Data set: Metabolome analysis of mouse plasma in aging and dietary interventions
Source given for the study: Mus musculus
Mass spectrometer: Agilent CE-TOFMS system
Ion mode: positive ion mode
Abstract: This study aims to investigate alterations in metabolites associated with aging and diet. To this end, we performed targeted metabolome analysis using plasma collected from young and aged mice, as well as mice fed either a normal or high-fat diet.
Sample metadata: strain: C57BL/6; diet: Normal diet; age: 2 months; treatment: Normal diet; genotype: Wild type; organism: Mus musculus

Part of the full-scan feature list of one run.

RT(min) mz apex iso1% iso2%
0.11 66.813 3.7e3 - -
0.11 179.023 2.7e3 - -
0.17 64.928 2.3e3 - -
0.21 66.955 3.3e3 - -
0.22 65.996 9.0e3 - -
0.22 67.026 3.1e3 - -
0.25 97.216 2.4e3 - -
0.27 162.991 4.3e3 - -
0.27 182.033 2.8e3 - -
0.28 116.986 4.0e3 - -
0.28 117.010 2.4e3 - -
0.30 66.230 7.8e3 - -
0.30 135.024 3.0e3 - -
0.30 64.937 2.3e3 - -
0.32 66.630 4.4e3 - -
0.32 165.002 4.2e3 - -
0.32 107.073 3.7e3 - -
0.33 66.254 7.9e3 - -
0.34 107.069 3.6e3 - -
0.37 87.046 2.8e3 - -
0.37 87.077 2.5e3 - -
0.40 129.033 7.7e3 - -
0.41 67.219 2.9e3 - -
0.42 68.077 2.5e3 - -
0.43 66.024 8.9e3 - -
0.45 162.996 3.8e3 - -
0.45 107.073 3.6e3 - -
0.45 87.081 2.7e3 - -
0.45 197.229 2.3e3 - -
0.46 84.077 2.3e3 - -
0.47 160.990 2.7e3 - -
0.48 68.997 5.6e3 - -
0.48 297.239 2.8e3 26 -
0.50 161.993 2.3e3 - -
0.51 129.029 8.2e3 - -
0.51 67.295 2.7e3 - -
0.53 67.266 2.6e3 - -
0.56 135.028 2.8e3 - -
0.56 83.149 2.5e3 - -
0.57 162.996 3.7e3 - -
